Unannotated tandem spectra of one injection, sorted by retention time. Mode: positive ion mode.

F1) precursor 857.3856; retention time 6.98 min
  195.0361,100
  116.9682,98
  237.0829,95
  134.9786,8
  152.9890,5
  236.1677,5
  184.0736,4
  238.0866,4

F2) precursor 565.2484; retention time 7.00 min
  223.0518,100
  509.1857,68
  565.2481,41
  279.1144,39
  195.0364,33
  57.0707,29
  453.1232,24
  371.0543,22
  335.1763,21
  116.9684,19
  271.2055,18
  215.1432,17
  241.0619,16
  159.0805,13
  89.0602,11
  397.0601,10
  147.0207,8
  510.1874,8
  175.0160,7
  141.0694,7
  133.0863,6
  147.1170,6
  297.1241,6
  224.0555,6
  59.0611,5
  205.0418,5
  193.0417,5
  83.0499,5
  143.0859,5
  92.0230,5
  213.1639,4
  91.0548,4
  243.1745,4
  372.0594,4
  81.0707,4
  329.0086,3

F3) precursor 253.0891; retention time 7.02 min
  59.0612,100
  195.0361,40
  116.9682,39
  108.9269,6
  168.9844,5

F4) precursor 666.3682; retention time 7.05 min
  621.3103,100
  666.3679,29
  223.0517,24
  622.3143,17
  509.1842,16
  433.1544,13
  57.0708,12
  279.1141,11
  147.1168,9
  453.1231,8
  271.2048,7
  335.1760,6
  69.0353,4
  83.0496,4
  215.1432,4
  565.2470,4
  241.0621,4
  244.9956,4
  397.0571,4
  377.0906,4

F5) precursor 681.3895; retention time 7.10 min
  59.0612,100
  60.0816,62
  621.3105,42
  223.0518,34
  509.1850,21
  622.3137,17
  279.1146,15
  565.2474,11
  453.1226,11
  57.0708,9
  623.3246,8
  271.2046,7
  681.3873,6
  215.1431,6
  117.0103,6
  335.1770,6
  241.0620,4
  147.1167,4
  83.0497,4
  510.1885,4
  397.0594,3
  147.0204,3
  159.0808,3

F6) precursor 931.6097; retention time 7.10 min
  621.3102,100
  268.2996,53
  223.0517,31
  509.1860,19
  622.3138,15
  311.3054,13
  279.1144,10
  453.1231,10
  433.1533,9
  147.1168,9
  271.2055,7
  565.2481,7
  241.0625,5
  215.1430,5
  69.0353,5
  244.9977,5
  397.0597,4
  159.0804,4
  335.1764,4
  83.0497,4
  269.3035,4
  321.0294,3
  69.0706,3

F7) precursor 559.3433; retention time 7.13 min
  217.0179,100
  365.3128,13
  95.0859,5
  81.0705,4
  67.0549,4

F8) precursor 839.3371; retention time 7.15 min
  645.3077,100
  217.0178,38
  646.3106,13
  165.0313,6
  184.0737,4
  92.0198,3

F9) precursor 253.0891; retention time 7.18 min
  59.0612,100
  195.0362,45
  116.9683,43
  108.9269,30
  168.9840,21
  132.9629,10
  126.9372,5
  193.0026,4
  98.9847,3

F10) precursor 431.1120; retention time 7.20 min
  195.0361,100
  116.9683,96
  237.0827,92
  60.0816,43
  268.2991,17
  95.0860,12
  311.3063,11
  413.3419,9
  134.9785,9
  59.0614,7
  150.0583,4
  107.0858,4
  93.0706,4

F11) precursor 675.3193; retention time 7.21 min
  675.3180,100
  195.0368,13
  165.0310,10
  116.9681,5
  353.1870,5
  75.0362,3
  184.0732,3
  363.9423,3
  323.1428,2
  640.6230,2
  219.1445,2
  187.0727,2
  92.0223,2
  251.7731,2
  83.8956,2
  75.0325,2
  59.0498,2

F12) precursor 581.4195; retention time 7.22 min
  564.3927,100
  326.1629,30
  60.0816,19
  59.0612,15
  242.1055,12
  565.3974,10
  243.0892,10
  57.0707,6

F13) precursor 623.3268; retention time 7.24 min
  117.0103,100
  623.3231,58
  417.1595,50
  83.0498,48
  159.0207,25
  361.0958,19
  165.0311,19
  57.0708,19
  59.0613,18
  564.3936,15
  147.0205,14
  353.1869,11
  223.0518,10
  92.0233,5
  75.0002,4
  147.1170,4
  510.1926,4
  95.0861,3
  418.1600,3
  215.0821,3
  55.0550,3

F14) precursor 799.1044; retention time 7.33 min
  217.0180,100
  411.0470,24
  184.0733,11

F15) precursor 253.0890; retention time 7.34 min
  59.0612,100
  195.0361,43
  116.9683,41
  108.9269,30
  168.9840,21
  132.9630,9
  126.9373,7
  211.0316,3
  98.9845,3

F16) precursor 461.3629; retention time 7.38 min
  461.3612,100
  81.0704,18
  95.0858,18
  71.0862,17
  69.0706,16
  411.3247,16
  57.0706,15
  92.0200,14
  119.0855,13
  109.1015,11
  105.0702,7
  93.0703,7
  175.1483,6
  59.0612,6
  121.1012,6
  107.0859,6
  67.0550,6
  92.0252,6
  85.1017,6
  79.0551,5
  133.1010,5
  149.0229,5
  159.1168,4
  83.0861,4
  147.0804,4
  217.1593,4
  147.1169,4
  97.1019,4
  175.1121,4
  161.1317,4
  443.3492,4
  163.1487,4
  400.0029,4
  386.6963,4
  97.0651,4
  85.0651,4

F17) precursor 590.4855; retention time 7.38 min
  396.4561,100
  120.0809,23
  397.4595,12
  180.1017,10

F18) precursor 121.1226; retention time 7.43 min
  60.0532,100
  53.0030,83
  65.0394,77
  60.0453,77
  93.0451,73
  93.0708,54
  59.0499,53
  88.0965,52
  61.0291,49
  57.9500,43
  53.0054,43
  63.9506,42

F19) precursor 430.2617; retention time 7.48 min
  358.3078,100
  430.2621,52
  116.9683,49
  195.0362,44
  237.0828,41
  59.0612,24
  268.2993,12
  60.0817,11
  359.3115,9
  311.3049,8
  146.0811,7
  394.2831,5
  134.9785,3
  164.0739,3
  85.0653,3

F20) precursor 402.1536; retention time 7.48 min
  374.1472,100
  402.1530,19
  241.0948,15
  70.0532,15
  83.0609,13
  173.0212,12
  229.0947,12
  212.0680,12
  375.1484,11
  200.0681,5
  105.0702,5
  359.1360,5
  267.0736,5
  84.0686,4
  262.0850,4
  118.0655,4
  257.0899,4
  69.0454,4
  216.0638,3

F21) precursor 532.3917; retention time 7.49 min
  59.0612,100
  361.1924,75
  473.3180,53
  305.1301,39
  60.0816,34
  417.2552,30
  249.0674,24
  532.3907,10
  474.3210,5
  362.1955,4
  57.0708,4

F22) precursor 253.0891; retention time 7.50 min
  59.0612,100
  116.9683,51
  195.0361,46
  108.9269,39
  168.9841,27
  132.9632,13
  126.9372,8
  193.0025,4
  150.9556,4

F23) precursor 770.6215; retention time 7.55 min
  361.1922,100
  473.3176,65
  305.1300,55
  417.2554,44
  249.0672,32
  474.3212,7
  362.1963,7
  57.0707,6
  418.2574,5
  195.0361,5
  92.0214,4

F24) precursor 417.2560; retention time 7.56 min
  361.1927,100
  249.0675,68
  305.1301,54
  417.2561,42
  120.0812,32
  57.0708,14
  163.0871,10
  362.1963,10
  306.1332,5

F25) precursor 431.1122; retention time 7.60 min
  195.0362,100
  116.9683,99
  237.0830,88
  146.0816,19
  268.3006,19
  60.0816,17
  311.3062,11
  134.9790,11
  59.0612,10
  92.0240,7
  358.3089,5
  92.0180,4
  69.0706,3
  269.3017,3
  301.2504,3

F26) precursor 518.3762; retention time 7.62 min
  361.1924,100
  473.3177,76
  305.1299,54
  417.2557,43
  249.0675,24
  518.3800,13
  100.1125,10
  160.0755,6
  362.1964,6
  474.3210,5
  92.0205,3
  188.0705,3

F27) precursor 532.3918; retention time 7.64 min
  59.0612,100
  361.1925,90
  473.3176,66
  305.1301,41
  60.0816,39
  417.2561,34
  249.0673,24
  100.1126,10
  532.3929,7
  474.3212,6
  362.1972,4
  57.0706,3

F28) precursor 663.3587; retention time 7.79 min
  217.0179,100
  469.3295,64
  92.0236,13
  184.0738,6
  469.2683,5
  470.3296,4
  498.3693,3
  649.1603,3

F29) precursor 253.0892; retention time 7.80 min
  59.0612,100
  116.9682,46
  195.0361,42
  108.9269,28
  168.9838,17
  132.9629,9
  150.9558,4
  98.9847,3
  126.9373,3

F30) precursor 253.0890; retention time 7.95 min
  59.0612,100
  116.9682,44
  195.0361,42
  108.9269,34
  168.9840,23
  132.9631,13
  126.9374,6
  150.9558,4
  193.0027,3
  211.0317,3
  98.9846,3

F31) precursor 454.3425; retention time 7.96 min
  413.2660,100
  418.3656,48
  454.3407,24
  301.1416,12
  414.2704,11
  419.3692,6

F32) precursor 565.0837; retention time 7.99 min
  195.0362,100
  371.0544,67
  116.9683,56
  329.0072,8
  89.0602,7
  268.9492,6
  310.9959,4
  104.1074,4
  118.9837,4
  133.0858,3
  372.0584,3

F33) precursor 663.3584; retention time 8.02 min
  217.0178,100
  469.3290,63
  92.0194,13
  184.0737,5
  470.3292,5
  92.0255,5
  656.1278,4
  195.0361,3
  182.1006,3

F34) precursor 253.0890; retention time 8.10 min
  59.0612,100
  116.9683,46
  195.0361,41
  108.9269,37
  168.9839,25
  132.9633,11
  126.9372,6
  193.0029,4

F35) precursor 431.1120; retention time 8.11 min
  116.9683,100
  195.0362,91
  237.0828,58
  268.2994,18
  60.0816,12
  311.3060,11
  134.9787,9
  59.0611,9
  92.0197,6
  85.0655,3

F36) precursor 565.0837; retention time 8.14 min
  195.0362,100
  371.0543,62
  116.9682,59
  329.0070,10
  133.0651,6
  89.0604,6
  268.9501,5
  310.9980,5
  118.9838,4
  203.1429,4
  159.0154,3
  134.9785,3
  104.1075,3

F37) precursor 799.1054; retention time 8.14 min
  217.0179,100
  411.0469,27
  184.0733,26
  86.0969,6
  92.0211,5

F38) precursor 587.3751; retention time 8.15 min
  217.0180,100
  393.0351,37
  195.0361,29
  393.3453,27
  116.9682,23
  196.0395,12

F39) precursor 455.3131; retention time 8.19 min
  413.2657,100
  455.3099,71
  414.2693,56
  301.1406,14
  415.2721,5
  59.0612,4
  101.0602,3
  71.0859,3
  111.0438,3

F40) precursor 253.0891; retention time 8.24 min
  59.0612,100
  116.9682,53
  195.0362,46
  108.9268,34
  168.9839,22
  132.9628,9
  126.9373,5

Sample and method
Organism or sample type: Homo sapiens
Acquired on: Q-Exactive MS
Study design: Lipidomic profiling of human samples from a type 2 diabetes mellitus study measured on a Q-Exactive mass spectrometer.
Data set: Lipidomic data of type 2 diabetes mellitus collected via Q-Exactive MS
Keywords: metabolomics
Accession: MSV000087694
